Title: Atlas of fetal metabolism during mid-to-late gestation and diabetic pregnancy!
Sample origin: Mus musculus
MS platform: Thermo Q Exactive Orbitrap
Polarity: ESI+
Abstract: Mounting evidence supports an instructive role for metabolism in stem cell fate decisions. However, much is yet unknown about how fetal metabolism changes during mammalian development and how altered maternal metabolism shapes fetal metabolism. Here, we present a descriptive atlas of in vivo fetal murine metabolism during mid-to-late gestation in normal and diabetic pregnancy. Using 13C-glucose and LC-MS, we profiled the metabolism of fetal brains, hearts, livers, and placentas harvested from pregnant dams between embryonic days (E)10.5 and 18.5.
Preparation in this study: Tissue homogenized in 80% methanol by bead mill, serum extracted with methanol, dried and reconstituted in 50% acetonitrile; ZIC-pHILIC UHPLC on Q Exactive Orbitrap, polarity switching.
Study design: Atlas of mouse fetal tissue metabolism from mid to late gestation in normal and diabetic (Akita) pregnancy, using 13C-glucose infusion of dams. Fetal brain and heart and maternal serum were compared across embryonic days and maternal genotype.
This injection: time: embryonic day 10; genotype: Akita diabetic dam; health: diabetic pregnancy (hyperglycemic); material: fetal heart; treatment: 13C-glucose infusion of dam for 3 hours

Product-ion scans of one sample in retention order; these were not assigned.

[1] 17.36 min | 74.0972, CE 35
abundant: [74.0972]
low abundance: [55.5185 56.7003 64.8207]

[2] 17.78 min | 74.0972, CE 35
abundant: [74.0972]
low abundance: [51.0910 55.5456 65.4754]

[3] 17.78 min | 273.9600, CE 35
abundant: [58.4000 69.2349 93.7367 109.4401 116.7501 169.1857 230.0319 249.0361]

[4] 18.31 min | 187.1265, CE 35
abundant: [128.9539]
less abundant: [88.0223 187.1269]
low abundance: [83.0864 140.1759 160.9653]

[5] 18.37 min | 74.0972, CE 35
abundant: [74.0972]
low abundance: [54.3205 58.7661 61.4950 65.9451 71.5635]

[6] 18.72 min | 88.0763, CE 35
abundant: [72.0817]
less abundant: [50.1826 53.3366 54.1021 73.0853 74.9417]

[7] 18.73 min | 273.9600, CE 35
abundant: [91.2876 248.0431 256.9346]
less abundant: [52.3118 52.9529 57.4090 57.5557 80.4356 91.2489 101.3584 117.3673]

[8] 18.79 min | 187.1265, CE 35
abundant: [128.9538]
less abundant: [88.0222 187.1273]
low abundance: [55.9691 72.9329 81.0389 83.0864 160.9657]

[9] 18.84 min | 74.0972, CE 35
abundant: [74.0972]
low abundance: [54.4702 59.2014 68.7683 69.6703]

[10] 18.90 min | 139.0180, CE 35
abundant: [56.9656]
low abundance: [97.9923]

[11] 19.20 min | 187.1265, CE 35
abundant: [128.9539]
less abundant: [88.0222 187.1272]
low abundance: [58.0741 60.0644 66.8897 81.0708 83.0864 159.9567 160.9652]

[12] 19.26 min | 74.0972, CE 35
abundant: [74.0972]
low abundance: [50.2774 62.3181]

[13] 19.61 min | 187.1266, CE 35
abundant: [128.9538]
less abundant: [88.0222 187.1269]
low abundance: [59.0208 62.0192 62.0723 62.9825 160.9642]

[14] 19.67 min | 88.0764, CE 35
abundant: [88.0763]
less abundant: [70.0659]
low abundance: [58.0708]

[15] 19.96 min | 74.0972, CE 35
abundant: [74.0972]
low abundance: [53.9196 54.9927 56.5508 67.6102]

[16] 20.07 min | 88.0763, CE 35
abundant: [88.0763]
less abundant: [70.0659]
low abundance: [55.9200]

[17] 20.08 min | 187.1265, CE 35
abundant: [128.9537]
less abundant: [88.0223 187.1272]
low abundance: [83.0860 95.9381 154.8402 160.9651]

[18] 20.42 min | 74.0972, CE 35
abundant: [74.0972]
low abundance: [61.7033 63.5508 69.1678]

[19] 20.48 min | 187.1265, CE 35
abundant: [128.9538]
less abundant: [88.0222 187.1274]
low abundance: [83.0863 96.9150]

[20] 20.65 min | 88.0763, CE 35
abundant: [88.0764]
less abundant: [70.0660]

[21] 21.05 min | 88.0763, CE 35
abundant: [72.0815]
less abundant: [51.1413 60.7722 64.0006]

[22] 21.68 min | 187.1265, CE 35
abundant: [128.9539]
less abundant: [88.0221 187.1271]
low abundance: [83.0863 160.9291]

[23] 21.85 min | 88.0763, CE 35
abundant: [72.0819]
less abundant: [57.2973 60.3393 63.9846 82.2633 84.7766]

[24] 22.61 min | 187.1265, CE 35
abundant: [128.9539]
less abundant: [88.0223 187.1272]
low abundance: [62.9826 65.9148 83.0866]

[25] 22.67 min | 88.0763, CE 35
abundant: [88.0763]
less abundant: [70.0660]
low abundance: [65.0593]

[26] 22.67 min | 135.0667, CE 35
abundant: [88.0585]
less abundant: [135.0667]
low abundance: [73.0655 128.8408]

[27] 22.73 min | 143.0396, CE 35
abundant: [120.0240]
less abundant: [97.0086]
low abundance: [70.8871 143.0406]

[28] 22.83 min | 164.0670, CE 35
abundant: [100.0252 107.0500 118.0357 143.0305]
less abundant: [94.9969 118.0867 124.0876]

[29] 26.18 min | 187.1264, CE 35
abundant: [88.0223 187.1261]
less abundant: [83.0865]
low abundance: [167.1115]

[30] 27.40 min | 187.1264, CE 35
abundant: [88.0221 187.1263]
less abundant: [83.0863 147.9148]
low abundance: [110.9817]
